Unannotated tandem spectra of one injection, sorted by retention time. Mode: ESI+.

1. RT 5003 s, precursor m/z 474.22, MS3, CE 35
    244.977, int 15
    280.425, int 100
    293.362, int 16
    320.405, int 19
    455.389, int 50
    456.237, int 33

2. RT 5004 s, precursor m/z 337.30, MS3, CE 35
    119.082, int 23
    122.937, int 32
    132.929, int 34
    135.113, int 27
    146.914, int 32
    149.085, int 56
    161.154, int 63
    163.108, int 25
    165.031, int 27
    175.032, int 45
    177.148, int 18
    181.154, int 25
    193.255, int 32
    237.138, int 20
    249.289, int 25
    263.150, int 68
    277.333, int 22
    319.276, int 100

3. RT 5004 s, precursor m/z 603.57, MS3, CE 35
    217.153, int 5
    221.295, int 11
    263.339, int 38
    265.200, int 100
    267.263, int 11
    277.078, int 10
    307.539, int 8
    319.399, int 27
    320.280, int 4
    321.300, int 12
    338.925, int 6
    341.558, int 3
    433.404, int 7
    493.356, int 4
    511.522, int 10
    529.626, int 65
    547.564, int 4
    549.613, int 4

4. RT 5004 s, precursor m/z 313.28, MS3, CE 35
    95.011, int 12
    96.995, int 7
    98.808, int 3
    109.052, int 19
    110.945, int 5
    116.859, int 4
    121.139, int 2
    123.084, int 16
    124.861, int 2
    137.011, int 10
    138.969, int 5
    151.093, int 10
    165.043, int 11
    215.103, int 2
    219.321, int 2
    221.108, int 10
    239.127, int 49
    257.186, int 100

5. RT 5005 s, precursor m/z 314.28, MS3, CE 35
    95.037, int 10
    97.931, int 4
    102.917, int 5
    108.965, int 20
    109.990, int 5
    123.186, int 17
    131.175, int 8
    137.141, int 7
    138.042, int 9
    145.083, int 4
    150.755, int 4
    152.162, int 5
    164.141, int 4
    165.980, int 6
    239.178, int 18
    240.205, int 42
    257.147, int 17
    258.191, int 100

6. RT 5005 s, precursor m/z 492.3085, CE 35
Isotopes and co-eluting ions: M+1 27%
    337.305, int 89
    474.235, int 100

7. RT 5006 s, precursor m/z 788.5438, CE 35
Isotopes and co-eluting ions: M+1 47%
    603.513, int 100
    604.129, int 2
    771.560, int 1

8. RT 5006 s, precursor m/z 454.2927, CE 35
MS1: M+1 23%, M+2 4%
    313.286, int 100
    314.392, int 14
    436.165, int 9
    437.294, int 1

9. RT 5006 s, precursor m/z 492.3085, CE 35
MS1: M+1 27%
    156.049, int 1
    230.024, int 2
    337.327, int 82
    338.335, int 70
    474.223, int 100
    475.319, int 100

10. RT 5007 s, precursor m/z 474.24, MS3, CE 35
    203.252, int 78
    207.010, int 66
    234.828, int 45
    236.461, int 29
    280.387, int 51
    320.438, int 100
    387.267, int 92

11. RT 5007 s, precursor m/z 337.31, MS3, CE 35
    109.050, int 24
    121.081, int 38
    135.167, int 35
    137.089, int 29
    145.213, int 17
    147.168, int 36
    149.164, int 33
    161.183, int 24
    163.116, int 33
    173.079, int 25
    175.148, int 34
    177.180, int 19
    189.060, int 48
    203.140, int 17
    213.114, int 22
    245.269, int 50
    263.235, int 88
    319.360, int 100

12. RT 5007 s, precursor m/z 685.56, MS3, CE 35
    263.967, int 37
    626.521, int 100

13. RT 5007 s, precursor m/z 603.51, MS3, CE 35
    189.255, int 17
    191.173, int 8
    193.209, int 13
    223.329, int 5
    247.383, int 40
    261.662, int 5
    263.286, int 44
    265.272, int 100
    267.349, int 28
    283.502, int 14
    285.224, int 7
    319.441, int 37
    321.445, int 26
    335.408, int 10
    341.829, int 7
    483.290, int 6
    511.500, int 12
    547.427, int 8

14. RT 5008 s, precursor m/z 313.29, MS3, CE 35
    95.050, int 25
    96.968, int 6
    103.024, int 2
    109.059, int 20
    111.015, int 6
    112.942, int 2
    123.052, int 25
    125.052, int 7
    131.108, int 3
    137.050, int 13
    138.914, int 4
    151.075, int 8
    159.070, int 2
    165.076, int 5
    201.282, int 6
    221.313, int 11
    239.077, int 48
    257.302, int 100

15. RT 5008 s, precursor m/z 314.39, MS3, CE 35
    94.886, int 36
    96.015, int 5
    96.898, int 5
    109.059, int 13
    110.112, int 9
    113.867, int 10
    123.019, int 7
    123.998, int 10
    136.155, int 7
    136.920, int 16
    138.099, int 5
    151.107, int 15
    221.031, int 8
    222.169, int 20
    239.132, int 10
    240.136, int 56
    257.427, int 35
    258.322, int 100

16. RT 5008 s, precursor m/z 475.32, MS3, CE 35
    264.491, int 23
    340.947, int 100
    457.589, int 11

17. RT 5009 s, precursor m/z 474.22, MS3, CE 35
    126.972, int 31
    245.335, int 25
    320.275, int 100

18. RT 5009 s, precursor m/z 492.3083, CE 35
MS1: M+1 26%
    184.077, int 21
    337.215, int 3
    338.242, int 7
    475.205, int 10
    476.365, int 100

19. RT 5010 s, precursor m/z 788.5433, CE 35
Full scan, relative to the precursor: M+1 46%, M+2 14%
    603.492, int 100
    690.742, int 1

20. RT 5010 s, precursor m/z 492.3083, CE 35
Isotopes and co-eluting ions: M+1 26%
    156.065, int 3
    320.378, int 1
    337.313, int 82
    474.253, int 87
    475.231, int 100

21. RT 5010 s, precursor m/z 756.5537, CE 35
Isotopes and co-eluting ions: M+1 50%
    268.945, int 18
    351.411, int 20
    496.516, int 78
    500.017, int 48
    500.652, int 100
    511.503, int 41
    561.678, int 18
    614.480, int 52
    615.787, int 86
    631.896, int 23
    645.772, int 55
    650.511, int 29
    689.320, int 26
    693.971, int 17
    695.409, int 31
    712.808, int 18
    719.891, int 25
    736.514, int 31

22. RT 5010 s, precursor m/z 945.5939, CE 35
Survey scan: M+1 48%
    392.892, int 2
    454.245, int 1
    474.344, int 10
    492.364, int 100
    515.304, int 1
    604.521, int 3
    615.376, int 2
    677.248, int 2
    823.397, int 2
    824.023, int 2
    859.715, int 4
    884.369, int 8
    914.262, int 1

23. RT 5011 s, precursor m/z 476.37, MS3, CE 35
    165.977, int 2
    181.029, int 1
    281.407, int 7
    417.364, int 100

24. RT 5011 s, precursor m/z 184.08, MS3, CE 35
    59.893, int 2
    78.602, int 5
    86.034, int 100
    104.017, int 4
    124.974, int 30
    166.170, int 9

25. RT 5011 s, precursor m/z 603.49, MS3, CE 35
    174.886, int 24
    219.062, int 39
    242.956, int 40
    245.256, int 26
    247.077, int 23
    249.214, int 21
    263.174, int 99
    265.453, int 46
    267.442, int 40
    301.143, int 58
    303.308, int 19
    319.354, int 100
    337.514, int 47
    343.304, int 12
    389.304, int 30
    529.367, int 91
    530.106, int 24
    585.550, int 15

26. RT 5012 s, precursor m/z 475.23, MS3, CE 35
    238.931, int 35
    252.192, int 51
    280.539, int 89
    338.104, int 48
    457.176, int 100
    458.788, int 49

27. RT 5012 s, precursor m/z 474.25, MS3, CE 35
    193.994, int 30
    203.147, int 16
    252.339, int 6
    280.221, int 100
    336.518, int 10

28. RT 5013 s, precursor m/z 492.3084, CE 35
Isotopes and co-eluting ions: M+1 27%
    184.062, int 19
    337.301, int 4
    338.329, int 16
    339.400, int 5
    475.237, int 24
    476.397, int 100

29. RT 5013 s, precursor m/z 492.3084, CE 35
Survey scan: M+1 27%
    155.891, int 1
    231.138, int 2
    338.364, int 66
    414.457, int 4
    447.288, int 3
    474.497, int 9
    475.343, int 100

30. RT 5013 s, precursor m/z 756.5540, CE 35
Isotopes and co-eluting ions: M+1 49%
    246.110, int 73
    271.240, int 14
    475.333, int 54
    478.559, int 43
    525.676, int 28
    615.813, int 80
    712.389, int 100
    738.325, int 37

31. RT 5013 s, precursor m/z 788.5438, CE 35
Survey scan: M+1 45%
    603.521, int 54
    604.530, int 100
    691.603, int 2
    753.655, int 3

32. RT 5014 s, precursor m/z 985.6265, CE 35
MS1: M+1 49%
    337.314, int 10
    375.161, int 3
    393.020, int 3
    417.357, int 2
    474.005, int 16
    475.205, int 10
    476.368, int 10
    492.320, int 82
    493.277, int 86
    494.404, int 100
    648.417, int 3
    848.403, int 4
    849.295, int 5
    863.401, int 3
    910.892, int 1
    923.661, int 4
    965.636, int 2
    966.708, int 3

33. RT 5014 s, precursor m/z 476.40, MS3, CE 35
    163.085, int 2
    281.249, int 5
    417.269, int 100

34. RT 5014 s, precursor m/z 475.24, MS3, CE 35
    181.032, int 16
    223.161, int 7
    306.497, int 20
    321.408, int 5
    417.399, int 100

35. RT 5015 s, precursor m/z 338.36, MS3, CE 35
    107.008, int 32
    108.089, int 29
    108.893, int 23
    123.104, int 38
    134.125, int 38
    134.966, int 24
    143.115, int 27
    148.037, int 25
    162.083, int 89
    172.150, int 32
    177.101, int 26
    180.156, int 23
    189.974, int 46
    246.353, int 70
    252.486, int 44
    264.250, int 100
    302.278, int 33
    320.351, int 90

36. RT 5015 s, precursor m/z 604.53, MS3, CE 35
    221.683, int 29
    232.659, int 32
    263.192, int 86
    264.347, int 13
    265.285, int 60
    266.192, int 67
    320.415, int 100
    322.520, int 49

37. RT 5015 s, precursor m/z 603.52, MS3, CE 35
    184.859, int 90
    197.222, int 28
    215.048, int 33
    249.555, int 66
    319.398, int 66
    325.801, int 100
    529.428, int 46

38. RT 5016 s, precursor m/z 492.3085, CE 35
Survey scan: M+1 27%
    184.038, int 18
    337.394, int 4
    338.342, int 17
    339.327, int 6
    475.246, int 20
    476.366, int 100

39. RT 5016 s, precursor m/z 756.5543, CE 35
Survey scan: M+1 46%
    310.346, int 38
    335.213, int 63
    408.444, int 24
    473.662, int 40
    500.540, int 37
    538.458, int 35
    599.904, int 100
    615.753, int 23
    648.798, int 51
    727.261, int 10

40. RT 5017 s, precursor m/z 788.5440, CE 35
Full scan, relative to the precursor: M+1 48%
    603.495, int 95
    604.668, int 100
    627.489, int 1
    690.481, int 4
    691.423, int 4
    701.040, int 1
    729.558, int 1
    772.302, int 1

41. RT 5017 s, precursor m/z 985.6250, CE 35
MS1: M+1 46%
    337.214, int 2
    392.328, int 6
    474.301, int 7
    476.323, int 32
    492.250, int 67
    493.474, int 55
    494.423, int 100
    744.997, int 4
    811.500, int 12
    847.644, int 3
    882.533, int 7
    904.833, int 2
    924.697, int 2
    960.354, int 2
    967.296, int 9

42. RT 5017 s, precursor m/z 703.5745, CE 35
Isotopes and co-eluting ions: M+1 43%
    477.390, int 17
    617.689, int 29
    627.193, int 22
    628.454, int 12
    645.670, int 5
    686.576, int 100
    687.610, int 8

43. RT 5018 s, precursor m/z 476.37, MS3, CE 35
    149.471, int 1
    163.029, int 3
    237.248, int 2
    281.216, int 2
    417.334, int 100

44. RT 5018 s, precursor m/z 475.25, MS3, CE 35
    129.398, int 10
    281.532, int 37
    417.361, int 100

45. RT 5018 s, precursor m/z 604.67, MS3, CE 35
    193.950, int 100
    266.283, int 83
    295.714, int 89
    302.349, int 34
    321.318, int 70
    512.604, int 72
    530.717, int 68

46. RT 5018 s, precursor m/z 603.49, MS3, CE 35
    263.251, int 69
    265.288, int 100
    319.279, int 37

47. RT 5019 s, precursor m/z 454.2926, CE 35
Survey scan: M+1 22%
    313.305, int 100
    436.157, int 6

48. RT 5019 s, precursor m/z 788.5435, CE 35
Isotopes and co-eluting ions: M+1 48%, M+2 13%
    522.205, int 1
    524.920, int 1
    603.520, int 90
    604.544, int 100
    690.597, int 2
    691.643, int 2
    771.328, int 3
    772.416, int 2

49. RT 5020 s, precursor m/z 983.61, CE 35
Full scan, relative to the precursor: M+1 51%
    337.326, int 19
    474.291, int 12
    492.182, int 100
    812.674, int 1
    846.892, int 2
    847.627, int 5
    850.710, int 2
    908.550, int 4
    948.306, int 2
    964.958, int 3

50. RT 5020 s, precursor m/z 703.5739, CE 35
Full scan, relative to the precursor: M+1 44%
    298.204, int 6
    302.253, int 3
    393.220, int 2
    433.318, int 6
    489.465, int 4
    513.761, int 2
    536.378, int 17
    563.391, int 2
    577.571, int 11
    607.782, int 2
    613.614, int 2
    627.444, int 7
    628.340, int 12
    630.487, int 8
    631.345, int 3
    685.996, int 13
    686.639, int 100
    687.543, int 46

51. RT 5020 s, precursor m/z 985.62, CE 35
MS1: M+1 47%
    476.422, int 80
    493.536, int 13
    494.259, int 100
    849.538, int 66

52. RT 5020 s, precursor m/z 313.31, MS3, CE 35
    95.016, int 27
    96.938, int 7
    98.829, int 4
    102.995, int 5
    109.052, int 28
    110.880, int 9
    112.825, int 2
    122.963, int 12
    136.936, int 18
    138.985, int 7
    151.001, int 10
    155.105, int 3
    164.974, int 8
    201.223, int 5
    221.009, int 6
    239.058, int 67
    257.261, int 100
    297.821, int 3

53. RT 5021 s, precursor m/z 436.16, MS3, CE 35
    231.168, int 3
    338.302, int 3
    393.237, int 100
    418.415, int 11

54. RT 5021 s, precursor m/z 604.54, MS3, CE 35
    185.398, int 27
    199.126, int 23
    247.655, int 90
    263.225, int 35
    265.274, int 49
    266.344, int 16
    268.082, int 19
    319.086, int 32
    321.424, int 100
    326.420, int 17
    341.506, int 26
    349.100, int 34
    460.692, int 20
    529.570, int 20
    530.545, int 22
    547.641, int 18
    567.557, int 22
    586.876, int 18

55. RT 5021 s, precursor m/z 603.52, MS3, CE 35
    219.233, int 21
    241.879, int 19
    265.074, int 30
    275.387, int 53
    341.251, int 84
    357.270, int 29
    389.627, int 42
    452.476, int 100
    529.712, int 66

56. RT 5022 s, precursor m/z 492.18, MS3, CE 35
    337.225, int 100
    474.216, int 85

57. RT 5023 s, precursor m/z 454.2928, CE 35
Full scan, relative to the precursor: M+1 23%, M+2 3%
    313.253, int 100
    436.188, int 7

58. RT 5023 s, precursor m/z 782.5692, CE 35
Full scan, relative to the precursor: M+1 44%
    326.060, int 23
    452.431, int 34
    485.985, int 100
    500.291, int 39
    504.488, int 76
    522.600, int 26
    526.292, int 24
    597.689, int 78
    599.292, int 24
    604.412, int 37
    691.642, int 70
    709.988, int 10
    722.433, int 32
    751.339, int 17
    764.628, int 68

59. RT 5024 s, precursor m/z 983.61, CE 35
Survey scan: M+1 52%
    337.279, int 11
    474.309, int 9
    492.268, int 100
    641.809, int 2
    820.973, int 1
    847.494, int 3
    907.291, int 1
    908.503, int 4
    922.161, int 2
    923.658, int 2
    954.489, int 2

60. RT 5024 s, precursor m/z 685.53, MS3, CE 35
    264.286, int 15
    502.616, int 42
    516.359, int 17
    580.245, int 4
    586.301, int 5
    626.394, int 100
    650.919, int 6

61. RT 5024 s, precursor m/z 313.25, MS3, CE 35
    94.926, int 13
    96.988, int 8
    109.060, int 23
    110.941, int 6
    117.073, int 3
    123.016, int 27
    124.901, int 8
    136.966, int 9
    139.007, int 4
    151.098, int 7
    164.987, int 10
    179.031, int 2
    201.151, int 4
    221.286, int 9
    237.191, int 3
    239.067, int 51
    257.193, int 100
    297.968, int 3

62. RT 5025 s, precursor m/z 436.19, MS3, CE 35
    282.709, int 9
    308.309, int 7
    393.054, int 100
    433.618, int 22

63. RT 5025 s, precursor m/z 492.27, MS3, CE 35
    337.389, int 72
    446.732, int 2
    474.156, int 100
    474.763, int 5

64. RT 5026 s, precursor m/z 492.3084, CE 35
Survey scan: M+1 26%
    155.970, int 2
    337.304, int 90
    474.304, int 100

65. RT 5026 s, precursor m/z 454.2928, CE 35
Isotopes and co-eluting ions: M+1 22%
    313.270, int 100
    436.210, int 7

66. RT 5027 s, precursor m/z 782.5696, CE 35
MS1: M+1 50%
    337.044, int 100
    553.614, int 63
    597.395, int 36
    763.864, int 80

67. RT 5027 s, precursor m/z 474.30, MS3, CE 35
    154.883, int 100
    220.985, int 30
    227.381, int 45
    337.464, int 30
    356.268, int 58

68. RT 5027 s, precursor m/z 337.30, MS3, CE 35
    109.033, int 21
    121.043, int 92
    132.994, int 38
    135.010, int 28
    136.821, int 31
    147.024, int 29
    161.150, int 26
    163.198, int 24
    165.214, int 32
    175.185, int 46
    176.813, int 29
    177.426, int 26
    191.254, int 19
    235.250, int 26
    245.238, int 60
    263.177, int 100
    283.384, int 19
    319.318, int 41

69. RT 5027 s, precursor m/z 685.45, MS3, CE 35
    263.972, int 11
    502.721, int 11
    516.834, int 29
    626.471, int 100

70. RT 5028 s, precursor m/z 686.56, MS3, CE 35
    249.372, int 20
    502.518, int 10
    503.366, int 26
    626.501, int 100
    627.711, int 24
    669.232, int 8

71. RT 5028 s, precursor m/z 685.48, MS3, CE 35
    236.382, int 10
    502.802, int 47
    516.669, int 67
    626.415, int 100

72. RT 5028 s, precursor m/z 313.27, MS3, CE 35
    91.017, int 2
    94.932, int 15
    96.935, int 5
    98.911, int 3
    108.989, int 19
    110.993, int 5
    123.088, int 22
    125.085, int 4
    137.004, int 18
    144.959, int 2
    149.217, int 2
    150.952, int 7
    165.072, int 6
    173.002, int 3
    221.161, int 11
    238.579, int 6
    239.181, int 39
    257.270, int 100

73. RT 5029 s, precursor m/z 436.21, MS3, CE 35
    163.282, int 6
    183.594, int 8
    282.498, int 31
    292.428, int 8
    294.301, int 10
    302.452, int 12
    332.647, int 8
    393.219, int 100
    418.330, int 21

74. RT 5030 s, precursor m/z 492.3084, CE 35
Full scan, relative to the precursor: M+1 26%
    156.043, int 1
    337.378, int 86
    474.280, int 100

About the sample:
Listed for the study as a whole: food metagenome, blank sample
Instrument: LTQ-FT (Thermo Fisher Scientific)
Run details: organism: food metagenome; food: Bread
Dataset: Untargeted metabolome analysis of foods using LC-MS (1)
